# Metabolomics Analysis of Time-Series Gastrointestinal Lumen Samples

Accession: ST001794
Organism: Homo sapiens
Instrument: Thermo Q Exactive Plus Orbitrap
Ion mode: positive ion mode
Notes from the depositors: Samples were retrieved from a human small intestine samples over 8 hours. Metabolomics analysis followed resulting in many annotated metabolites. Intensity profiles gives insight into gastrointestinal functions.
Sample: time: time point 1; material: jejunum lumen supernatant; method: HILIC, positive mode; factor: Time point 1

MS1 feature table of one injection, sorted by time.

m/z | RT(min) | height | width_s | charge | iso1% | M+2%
97.042 | 1.54 | 1.2e6 | 1 | - | - | -
88.112 | 1.54 | 1.1e6 | 10 | - | - | -
133.076 | 1.54 | 7.7e5 | 2 | - | - | -
155.118 | 1.54 | 7.3e5 | 2 | - | - | -
210.111 | 1.54 | 4.9e5 | 1 | - | - | -
177.103 | 1.54 | 4.8e5 | 2 | - | - | -
206.082 | 1.54 | 3.6e5 | 2 | - | - | -
116.144 | 1.54 | 2.8e5 | 54 | - | - | -
152.107 | 1.54 | 1.8e5 | 5 | - | - | -
240.181 | 1.54 | 1.7e5 | 2 | - | - | -
180.102 | 1.54 | 4.9e5 | 4 | - | - | -
348.166 | 1.54 | 4.5e5 | 2 | - | - | -
97.042 | 1.54 | 4.1e5 | 2 | - | - | -
550.630 | 1.54 | 3.2e5 | 2 | - | - | -
320.135 | 1.54 | 3.1e5 | 3 | - | - | -
84.081 | 1.54 | 2.3e5 | 47 | - | - | -
256.176 | 1.54 | 1.8e5 | 4 | - | - | -
362.145 | 1.54 | 1.8e5 | 2 | - | - | -
182.118 | 1.54 | 1.4e5 | 2 | - | - | -
150.092 | 1.55 | 2.1e5 | 6 | - | - | -
130.159 | 1.55 | 1.5e5 | 21 | - | - | -
153.038 | 1.56 | 1.9e6 | 2 | - | - | -
200.103 | 1.56 | 9.6e5 | 2 | - | - | -
151.087 | 1.56 | 6.7e5 | 4 | - | - | -
81.034 | 1.56 | 5.3e5 | 2 | - | - | -
97.029 | 1.56 | 3.8e5 | 3 | - | - | -
170.059 | 1.56 | 3.5e5 | 4 | - | - | -
215.116 | 1.56 | 2.9e5 | 2 | - | - | -
187.085 | 1.56 | 1.7e5 | 1 | - | - | -
126.055 | 1.56 | 1.6e5 | 2 | - | - | -
60.045 | 1.57 | 1.2e6 | 6 | - | - | -
166.087 | 1.57 | 6.7e5 | 2 | - | - | -
97.040 | 1.57 | 3.7e5 | 2 | - | - | -
86.060 | 1.57 | 1.4e6 | 2 | - | - | -
666.641 | 1.57 | 6.2e5 | 2 | 1 | 55 | -
136.076 | 1.57 | 2.2e5 | 2 | - | - | -
419.096 | 1.57 | 1.9e5 | 2 | - | - | -
638.609 | 1.58 | 8.2e5 | 2 | 1 | 41 | -
61.040 | 1.58 | 5.6e5 | 6 | - | - | -
664.624 | 1.58 | 1.9e5 | 2 | - | - | -
130.086 | 1.59 | 1.4e5 | 3 | - | - | -
77.039 | 1.60 | 1.5e6 | 6 | 1 | 9 | -
610.578 | 1.60 | 3.9e5 | 3 | 1 | 51 | -
152.071 | 1.61 | 5.4e5 | 3 | - | - | -
119.069 | 1.61 | 3.2e5 | 112 | - | - | -
437.411 | 1.61 | 2.2e5 | 2 | - | - | -
297.254 | 1.61 | 1.8e5 | 2 | - | - | -
82.065 | 1.61 | 1.7e5 | 2 | - | - | -
145.134 | 1.61 | 1.7e5 | 3 | - | - | -
96.045 | 1.62 | 1.9e6 | 5 | - | - | -
214.032 | 1.62 | 5.9e5 | 6 | - | - | -
61.040 | 1.62 | 5.1e5 | 2 | - | - | -
108.081 | 1.63 | 5.1e5 | 3 | - | - | -
181.097 | 1.63 | 4.8e5 | 2 | - | - | -
118.086 | 1.63 | 4.2e5 | 3 | - | - | -
88.112 | 1.63 | 9.7e5 | 3 | 1 | 8 | -
181.072 | 1.63 | 5.3e5 | 2 | - | - | -
141.103 | 1.63 | 3.1e5 | 3 | - | - | -
92.037 | 1.63 | 2.5e5 | 10 | - | - | -
122.099 | 1.63 | 1.9e5 | 3 | - | - | -
166.087 | 1.64 | 5.4e5 | 3 | - | - | -
74.097 | 1.65 | 2.0e6 | 5 | - | - | -
240.181 | 1.65 | 2.0e6 | 2 | - | - | -
133.086 | 1.65 | 6.1e5 | 3 | - | - | -
61.040 | 1.65 | 5.2e5 | 8 | - | - | -
177.112 | 1.65 | 3.3e5 | 3 | - | - | -
277.082 | 1.65 | 1.9e5 | 7 | - | - | -
330.119 | 1.65 | 4.0e5 | 3 | 1 | 10 | -
168.102 | 1.65 | 2.5e5 | 9 | - | - | -
302.088 | 1.65 | 2.4e5 | 3 | - | - | -
326.379 | 1.67 | 1.8e6 | 2 | 1 | 24 | -
189.087 | 1.67 | 2.0e5 | 2 | - | - | -
79.021 | 1.68 | 9.2e5 | 3 | - | - | -
196.180 | 1.68 | 1.4e5 | 8 | - | - | -
152.107 | 1.68 | 1.4e5 | 4 | - | - | -
74.097 | 1.69 | 2.0e6 | 3 | - | - | -
214.146 | 1.69 | 5.8e5 | 5 | 1 | 11 | -
284.207 | 1.70 | 3.4e5 | 2 | - | - | -
298.347 | 1.71 | 3.4e5 | 2 | - | - | -
109.029 | 1.71 | 2.6e5 | 5 | - | - | -
554.479 | 1.71 | 1.5e5 | 2 | - | - | -
173.079 | 1.71 | 9.9e5 | 2 | - | - | -
89.060 | 1.71 | 9.1e5 | 3 | - | - | -
244.118 | 1.71 | 3.1e5 | 3 | - | - | -
111.092 | 1.71 | 2.8e5 | 115 | - | - | -
107.070 | 1.71 | 2.3e5 | 14 | - | - | -
182.082 | 1.71 | 1.3e5 | 4 | - | - | -
312.156 | 1.72 | 2.4e5 | 3 | - | - | -
206.082 | 1.72 | 2.0e5 | 3 | - | - | -
149.071 | 1.72 | 1.9e5 | 3 | - | - | -
240.161 | 1.72 | 1.7e5 | 2 | - | - | -
102.128 | 1.73 | 1.3e6 | 3 | - | - | -
283.176 | 1.73 | 3.8e5 | 3 | - | - | -
150.092 | 1.73 | 1.9e5 | 6 | - | - | -
300.202 | 1.74 | 1.5e6 | 3 | 1 | 16 | -
163.133 | 1.74 | 1.0e6 | 3 | - | - | -
414.140 | 1.74 | 5.2e5 | 3 | 1 | 24 | -
360.363 | 1.74 | 4.6e5 | 3 | 1 | 30 | -
130.087 | 1.74 | 1.4e5 | 4 | - | - | -
208.097 | 1.74 | 2.4e5 | 3 | - | - | -
270.316 | 1.74 | 2.0e5 | 2 | - | - | -
214.118 | 1.74 | 2.0e5 | 7 | - | - | -
167.082 | 1.74 | 1.7e5 | 2 | - | - | -
276.108 | 1.74 | 1.6e5 | 2 | - | - | -
442.172 | 1.75 | 5.5e5 | 3 | 1 | 18 | -
170.118 | 1.75 | 2.6e5 | 6 | - | - | -
100.079 | 1.75 | 1.9e5 | 6 | - | - | -
196.181 | 1.75 | 1.5e5 | 5 | - | - | -
125.071 | 1.76 | 8.8e5 | 3 | 1 | 5 | -
138.092 | 1.76 | 8.7e5 | 3 | 1 | 10 | -
214.067 | 1.76 | 1.4e5 | 14 | - | - | -
60.045 | 1.76 | 7.8e5 | 10 | - | - | -
196.127 | 1.76 | 3.2e5 | 4 | - | - | -
198.177 | 1.76 | 2.4e5 | 3 | - | - | -
74.097 | 1.77 | 2.0e6 | 4 | - | - | -
340.394 | 1.77 | 8.4e5 | 2 | 1 | 23 | -
118.086 | 1.77 | 4.6e5 | 4 | - | - | -
212.150 | 1.77 | 4.0e5 | 4 | - | - | -
198.135 | 1.77 | 1.7e5 | 3 | - | - | -
332.135 | 1.78 | 1.1e6 | 2 | 1 | 16 | -
344.229 | 1.78 | 9.5e5 | 2 | 1 | 15 | -
304.103 | 1.78 | 8.8e5 | 2 | 1 | 14 | -
309.058 | 1.78 | 1.7e5 | 3 | - | - | -
312.363 | 1.80 | 4.3e5 | 2 | - | - | -
348.166 | 1.81 | 2.3e5 | 3 | - | - | -
304.300 | 1.81 | 1.6e6 | 2 | 1 | 21 | -
388.255 | 1.81 | 7.2e5 | 3 | 1 | 15 | -
214.145 | 1.81 | 5.0e5 | 5 | - | - | -
116.071 | 1.81 | 2.5e5 | 2 | - | - | -
239.149 | 1.82 | 8.9e5 | 4 | 1 | 10 | -
214.031 | 1.82 | 5.9e5 | 5 | - | - | -
256.176 | 1.82 | 4.9e5 | 4 | 1 | 14 | -
182.082 | 1.83 | 4.1e5 | 2 | - | - | -
187.145 | 1.83 | 1.5e5 | 3 | - | - | -
284.332 | 1.84 | 1.6e6 | 2 | 1 | 17 | -
95.049 | 1.84 | 4.8e5 | 59 | - | - | -
230.103 | 1.84 | 2.1e5 | 3 | - | - | -
275.161 | 1.84 | 1.7e5 | 3 | - | - | -
331.187 | 1.84 | 1.5e5 | 2 | - | - | -
142.997 | 1.84 | 1.5e5 | 13 | - | - | -
213.228 | 1.84 | 1.4e5 | 3 | - | - | -
197.129 | 1.84 | 1.4e5 | 2 | - | - | -
214.957 | 1.84 | 1.3e5 | 4 | - | - | -
121.040 | 1.85 | 2.1e6 | 1 | - | - | -
102.128 | 1.85 | 1.4e6 | 7 | 1 | 8 | -
214.149 | 1.85 | 5.9e5 | 9 | - | - | -
432.281 | 1.85 | 4.9e5 | 3 | 1 | 23 | -
193.098 | 1.85 | 1.4e5 | 3 | - | - | -
444.187 | 1.86 | 2.5e5 | 4 | 1 | 18 | -
309.058 | 1.86 | 1.6e5 | 2 | - | - | -
152.128 | 1.86 | 1.4e5 | 7 | - | - | -
183.066 | 1.86 | 1.4e5 | 2 | - | - | -
163.133 | 1.87 | 1.1e6 | 19 | - | - | -
304.103 | 1.87 | 5.2e5 | 3 | 1 | 15 | -
332.135 | 1.87 | 3.7e5 | 3 | - | - | -
416.156 | 1.87 | 3.0e5 | 4 | 1 | 27 | -
300.202 | 1.87 | 2.8e5 | 4 | - | - | -
286.140 | 1.87 | 2.5e5 | 3 | - | - | -
412.322 | 1.87 | 2.2e5 | 2 | - | - | -
314.172 | 1.88 | 1.8e6 | 3 | 1 | 14 | -
269.114 | 1.88 | 1.3e6 | 3 | 1 | 12 | -
291.096 | 1.88 | 4.3e5 | 4 | - | - | -
133.076 | 1.88 | 3.2e5 | 3 | - | - | -
242.285 | 1.88 | 1.6e5 | 2 | - | - | -
74.097 | 1.88 | 1.9e6 | 2 | - | - | -
61.040 | 1.88 | 5.7e5 | 17 | - | - | -
306.119 | 1.88 | 1.4e5 | 3 | - | - | -
476.308 | 1.89 | 2.9e5 | 3 | 1 | 31 | -
156.102 | 1.89 | 1.8e5 | 5 | - | - | -
89.079 | 1.89 | 1.8e5 | 41 | - | - | -
442.172 | 1.90 | 3.0e5 | 4 | - | - | -
414.140 | 1.90 | 2.9e5 | 4 | - | - | -
214.071 | 1.90 | 2.8e5 | 17 | - | - | -
154.087 | 1.90 | 2.5e5 | 3 | - | - | -
102.128 | 1.91 | 1.3e6 | 2 | - | - | -
104.071 | 1.91 | 2.3e5 | 6 | - | - | -
196.179 | 1.91 | 1.4e5 | 6 | - | - | -
161.071 | 1.91 | 1.7e5 | 3 | - | - | -
74.097 | 1.92 | 2.0e6 | 2 | - | - | -
110.060 | 1.92 | 2.0e6 | 3 | - | - | -
77.039 | 1.92 | 1.5e6 | 17 | - | - | -
322.238 | 1.92 | 4.4e5 | 2 | 1 | 22 | -
200.165 | 1.92 | 1.3e5 | 7 | - | - | -
168.066 | 1.93 | 1.6e5 | 4 | - | - | -
88.112 | 1.94 | 9.6e5 | 15 | - | - | -
151.062 | 1.94 | 3.5e5 | 3 | - | - | -
183.113 | 1.94 | 2.0e5 | 3 | - | - | -
520.334 | 1.94 | 2.0e5 | 3 | - | - | -
344.229 | 1.94 | 1.6e5 | 5 | - | - | -
108.081 | 1.94 | 1.6e5 | 11 | - | - | -
102.128 | 1.94 | 1.3e6 | 5 | - | - | -
74.097 | 1.95 | 2.0e6 | 3 | - | - | -
286.311 | 1.95 | 3.8e5 | 3 | 1 | 19 | -
126.055 | 1.95 | 4.8e5 | 2 | - | - | -
108.045 | 1.96 | 2.3e5 | 5 | - | - | -
145.076 | 1.97 | 5.1e5 | 2 | - | - | -
103.956 | 1.97 | 2.5e5 | 5 | - | - | -
121.966 | 1.97 | 2.0e5 | 4 | - | - | -
196.098 | 1.97 | 1.6e5 | 4 | - | - | -
136.112 | 1.97 | 1.5e5 | 9 | - | - | -
144.982 | 1.97 | 2.0e6 | 4 | 1 | 5 | 44
214.149 | 1.97 | 6.4e5 | 9 | 1 | 11 | -
126.092 | 1.97 | 2.9e5 | 3 | - | - | -
214.037 | 1.97 | 2.4e5 | 3 | - | - | -
125.108 | 1.97 | 1.7e5 | 4 | - | - | -
196.181 | 1.99 | 1.5e5 | 6 | - | - | -
214.034 | 2.00 | 6.4e5 | 10 | - | - | -
348.166 | 2.00 | 4.6e5 | 4 | 1 | 16 | -
320.135 | 2.00 | 2.8e5 | 5 | - | - | -
318.155 | 2.00 | 2.6e5 | 3 | - | - | -
260.077 | 2.00 | 2.5e5 | 5 | - | - | -
416.156 | 2.00 | 2.3e5 | 5 | 1 | 18 | -
265.033 | 2.00 | 2.3e5 | 5 | - | - | -
169.098 | 2.00 | 2.1e5 | 2 | - | - | -
109.029 | 2.00 | 1.8e5 | 5 | - | - | -
243.051 | 2.00 | 1.6e5 | 5 | - | - | -
214.064 | 2.00 | 1.3e5 | 7 | - | - | -
288.108 | 2.00 | 4.3e5 | 5 | 1 | 9 | -
186.222 | 2.00 | 2.6e5 | 3 | - | - | -
290.124 | 2.00 | 2.1e5 | 4 | - | - | -
84.045 | 2.00 | 1.3e5 | 6 | - | - | -
124.076 | 2.01 | 8.3e5 | 4 | 1 | 9 | -
198.177 | 2.01 | 2.4e5 | 5 | - | - | -
124.040 | 2.01 | 1.4e5 | 3 | - | - | -
350.182 | 2.01 | 1.3e5 | 4 | - | - | -
258.280 | 2.02 | 2.1e6 | 2 | 1 | 15 | -
74.097 | 2.02 | 2.0e6 | 4 | - | - | -
88.112 | 2.02 | 9.0e5 | 7 | - | - | -
242.285 | 2.02 | 2.7e5 | 3 | - | - | -
229.130 | 2.02 | 2.1e5 | 3 | - | - | -
184.072 | 2.02 | 1.8e5 | 3 | - | - | -
214.068 | 2.02 | 1.6e5 | 15 | - | - | -
112.040 | 2.02 | 1.6e5 | 3 | - | - | -
60.045 | 2.04 | 8.4e5 | 2 | - | - | -
182.082 | 2.04 | 1.7e5 | 7 | - | - | -
173.129 | 2.04 | 3.1e5 | 4 | - | - | -
196.181 | 2.04 | 1.6e5 | 3 | - | - | -
196.134 | 2.05 | 1.5e5 | 4 | - | - | -
77.039 | 2.06 | 1.7e6 | 13 | - | - | -
169.061 | 2.06 | 1.8e5 | 4 | - | - | -
74.097 | 2.07 | 2.1e6 | 4 | - | - | -
88.112 | 2.07 | 9.6e5 | 2 | - | - | -
100.112 | 2.07 | 2.2e5 | 5 | - | - | -
100.078 | 2.07 | 1.7e5 | 5 | - | - | -
60.045 | 2.07 | 8.2e5 | 4 | 1 | 3 | -
272.234 | 2.07 | 5.7e5 | 4 | 1 | 17 | -
61.040 | 2.07 | 5.2e5 | 5 | - | - | -
72.081 | 2.07 | 1.9e5 | 17 | - | - | -
314.342 | 2.07 | 1.7e5 | 2 | - | - | -
102.128 | 2.08 | 1.4e6 | 2 | - | - | -
124.087 | 2.08 | 4.3e5 | 50 | - | - | -
444.187 | 2.08 | 2.1e5 | 3 | - | - | -
196.180 | 2.08 | 1.6e5 | 5 | - | - | -
70.065 | 2.09 | 1.9e5 | 5 | - | - | -
88.112 | 2.09 | 8.9e5 | 4 | - | - | -
147.092 | 2.09 | 1.6e5 | 3 | - | - | -
238.100 | 2.09 | 1.5e5 | 3 | - | - | -
105.045 | 2.10 | 2.1e5 | 38 | - | - | -
142.004 | 2.10 | 1.9e5 | 3 | - | - | -
102.128 | 2.11 | 1.3e6 | 4 | - | - | -
89.060 | 2.11 | 1.7e5 | 8 | - | - | -
386.364 | 2.11 | 1.4e5 | 3 | - | - | -
214.958 | 2.11 | 1.4e5 | 4 | - | - | -
400.380 | 2.12 | 9.0e5 | 3 | 1 | 29 | -
60.045 | 2.12 | 6.9e5 | 2 | - | - | -
264.233 | 2.12 | 3.9e5 | 3 | 1 | 21 | -
348.166 | 2.12 | 3.8e5 | 6 | 1 | 19 | -
320.135 | 2.12 | 2.8e5 | 5 | 1 | 19 | -
74.097 | 2.13 | 1.9e6 | 5 | - | - | -
124.040 | 2.13 | 5.2e5 | 2 | - | - | -
219.175 | 2.13 | 1.3e5 | 3 | - | - | -
60.045 | 2.14 | 8.0e5 | 2 | - | - | -
130.087 | 2.14 | 1.8e5 | 3 | - | - | -
61.040 | 2.14 | 5.0e5 | 2 | - | - | -
142.004 | 2.15 | 1.9e5 | 13 | - | - | -
138.092 | 2.16 | 5.6e5 | 5 | - | - | -
214.030 | 2.16 | 5.2e5 | 3 | - | - | -
214.144 | 2.16 | 4.6e5 | 7 | 1 | 12 | -
167.046 | 2.16 | 4.4e5 | 3 | - | - | -
207.038 | 2.16 | 3.0e5 | 3 | - | - | -
78.042 | 2.16 | 1.3e5 | 9 | - | - | -
124.040 | 2.17 | 1.3e6 | 3 | 1 | 7 | -
230.114 | 2.17 | 4.2e5 | 3 | - | - | -
353.354 | 2.17 | 1.4e5 | 2 | - | - | -
154.087 | 2.17 | 1.5e5 | 5 | - | - | -
372.348 | 2.18 | 7.5e5 | 3 | 1 | 26 | -
60.045 | 2.18 | 7.9e5 | 2 | - | - | -
74.097 | 2.19 | 2.0e6 | 7 | - | - | -
102.128 | 2.19 | 1.4e6 | 4 | - | - | -
116.144 | 2.19 | 2.2e5 | 32 | - | - | -
103.956 | 2.19 | 1.6e5 | 18 | - | - | -
431.385 | 2.20 | 1.0e6 | 42 | 1 | 26 | -
348.180 | 2.20 | 3.2e5 | 3 | 1 | 11 | 44
243.090 | 2.20 | 1.8e5 | 3 | - | - | -
60.045 | 2.21 | 8.9e5 | 10 | - | - | -
61.040 | 2.21 | 5.7e5 | 11 | - | - | -
196.180 | 2.21 | 1.5e5 | 29 | - | - | -
214.113 | 2.22 | 1.5e5 | 12 | - | - | -
258.280 | 2.23 | 3.3e5 | 2 | - | - | -
444.187 | 2.23 | 2.7e5 | 4 | 1 | 25 | -
325.322 | 2.23 | 5.5e5 | 2 | 1 | 28 | -
277.082 | 2.23 | 1.4e5 | 2 | - | - | -
416.156 | 2.24 | 6.1e5 | 4 | 1 | 19 | -
77.039 | 2.25 | 1.5e6 | 9 | - | - | -
214.030 | 2.25 | 4.7e5 | 7 | - | - | -
72.081 | 2.25 | 1.7e5 | 5 | - | - | -
153.066 | 2.26 | 1.8e6 | 6 | 1 | 6 | -
270.218 | 2.26 | 7.7e5 | 3 | 1 | 13 | -
222.043 | 2.26 | 5.5e5 | 3 | - | - | -
227.212 | 2.26 | 3.1e5 | 3 | - | - | -
276.109 | 2.26 | 4.1e5 | 5 | - | - | -
304.140 | 2.26 | 3.9e5 | 8 | 1 | 17 | -
384.404 | 2.26 | 3.7e5 | 7 | - | - | -
263.082 | 2.26 | 1.5e5 | 8 | - | - | -
277.137 | 2.26 | 1.4e5 | 4 | - | - | -
169.061 | 2.26 | 1.4e5 | 7 | - | - | -
243.134 | 2.28 | 1.6e5 | 5 | - | - | -
107.967 | 2.29 | 3.9e5 | 10 | - | - | -
106.087 | 2.29 | 2.2e5 | 4 | - | - | -
134.081 | 2.30 | 4.9e5 | 3 | - | - | -
230.114 | 2.30 | 4.6e5 | 5 | - | - | -
167.046 | 2.30 | 3.5e5 | 4 | - | - | -
228.269 | 2.30 | 1.5e5 | 2 | - | - | -
180.087 | 2.30 | 1.5e5 | 2 | - | - | -
383.400 | 2.31 | 1.5e6 | 6 | - | - | -
334.150 | 2.31 | 1.3e6 | 4 | 1 | 16 | -
124.040 | 2.31 | 1.3e6 | 4 | 1 | 6 | -
332.135 | 2.31 | 6.8e5 | 4 | 1 | 16 | -
304.104 | 2.31 | 5.5e5 | 4 | 1 | 14 | -
244.191 | 2.31 | 3.8e5 | 188 | - | - | -
127.039 | 2.31 | 3.7e5 | 4 | - | - | -
282.192 | 2.31 | 3.6e5 | 7 | - | - | -
350.182 | 2.31 | 3.3e5 | 4 | - | - | -
354.139 | 2.31 | 2.9e5 | 4 | - | - | -
312.092 | 2.31 | 2.5e5 | 2 | - | - | -
310.311 | 2.31 | 1.7e5 | 5 | - | - | -
109.029 | 2.31 | 1.4e5 | 4 | - | - | -
322.150 | 2.32 | 2.5e5 | 4 | - | - | -
377.161 | 2.32 | 1.4e5 | 3 | - | - | -
369.385 | 2.32 | 1.1e6 | 3 | 1 | 18 | -
235.181 | 2.32 | 1.1e6 | 3 | 1 | 15 | -
86.060 | 2.32 | 3.1e5 | 3 | - | - | -
378.157 | 2.33 | 5.7e5 | 4 | 1 | 16 | -
88.112 | 2.34 | 8.3e5 | 2 | - | - | -
74.097 | 2.34 | 1.9e6 | 5 | - | - | -
158.191 | 2.36 | 2.2e5 | 3 | - | - | -
99.092 | 2.37 | 2.8e5 | 3 | - | - | -
77.039 | 2.37 | 1.7e6 | 1 | - | - | -
88.112 | 2.37 | 8.9e5 | 6 | - | - | -
214.036 | 2.37 | 4.2e5 | 2 | - | - | -
140.071 | 2.37 | 2.9e5 | 9 | - | - | -
144.175 | 2.37 | 2.3e5 | 3 | - | - | -
60.045 | 2.38 | 8.2e5 | 2 | 1 | 3 | -
74.097 | 2.38 | 2.0e6 | 3 | - | - | -
61.040 | 2.38 | 5.3e5 | 7 | - | - | -
207.114 | 2.38 | 1.5e5 | 4 | - | - | -
74.097 | 2.39 | 1.8e6 | 2 | - | - | -
60.045 | 2.39 | 8.1e5 | 2 | 1 | 3 | -
77.039 | 2.39 | 1.5e6 | 2 | - | - | -
214.033 | 2.39 | 6.0e5 | 8 | - | - | -
102.128 | 2.41 | 1.3e6 | 13 | - | - | -
200.238 | 2.41 | 7.8e5 | 2 | 1 | 17 | -
163.133 | 2.42 | 1.1e6 | 24 | - | - | -
214.148 | 2.42 | 5.7e5 | 14 | 1 | 11 | -
160.170 | 2.42 | 3.3e5 | 3 | - | - | -
160.097 | 2.42 | 1.5e5 | 5 | - | - | -
60.045 | 2.42 | 7.4e5 | 3 | - | - | -
169.076 | 2.42 | 4.5e5 | 3 | 1 | 9 | -
322.150 | 2.43 | 1.5e5 | 4 | - | - | -
416.156 | 2.44 | 2.1e5 | 4 | - | - | -
444.187 | 2.44 | 1.6e5 | 5 | - | - | -
196.181 | 2.44 | 1.5e5 | 19 | - | - | -
153.066 | 2.45 | 5.7e5 | 8 | - | - | -
74.097 | 2.45 | 2.0e6 | 5 | - | - | -
214.035 | 2.45 | 6.1e5 | 2 | - | - | -
142.004 | 2.46 | 1.8e5 | 7 | - | - | -
142.997 | 2.46 | 1.4e5 | 12 | - | - | -
214.030 | 2.46 | 4.6e5 | 6 | - | - | -
194.118 | 2.46 | 1.9e5 | 9 | - | - | -
174.186 | 2.47 | 3.7e5 | 2 | - | - | -
460.270 | 2.47 | 1.6e5 | 19 | - | - | -
214.033 | 2.48 | 6.3e5 | 10 | - | - | -
60.045 | 2.49 | 8.7e5 | 5 | - | - | -
214.144 | 2.49 | 3.7e5 | 5 | - | - | -
168.066 | 2.51 | 4.9e5 | 4 | - | - | -
80.050 | 2.51 | 2.9e5 | 149 | - | - | -
340.151 | 2.51 | 1.4e5 | 8 | - | - | -
430.390 | 2.51 | 7.7e5 | 2 | - | - | -
105.045 | 2.51 | 1.9e5 | 28 | - | - | -
102.128 | 2.52 | 1.3e6 | 4 | - | - | -
74.097 | 2.53 | 2.0e6 | 4 | - | - | -
322.150 | 2.53 | 1.4e5 | 5 | - | - | -
77.039 | 2.54 | 1.7e6 | 10 | - | - | -
188.107 | 2.54 | 9.3e5 | 3 | 1 | 15 | -
428.374 | 2.54 | 2.2e5 | 3 | - | - | -
150.128 | 2.54 | 2.3e5 | 4 | - | - | -
200.165 | 2.54 | 1.4e5 | 2 | - | - | -
102.128 | 2.55 | 1.2e6 | 1 | - | - | -
60.045 | 2.55 | 7.9e5 | 1 | - | - | -
61.040 | 2.55 | 5.5e5 | 9 | - | - | -
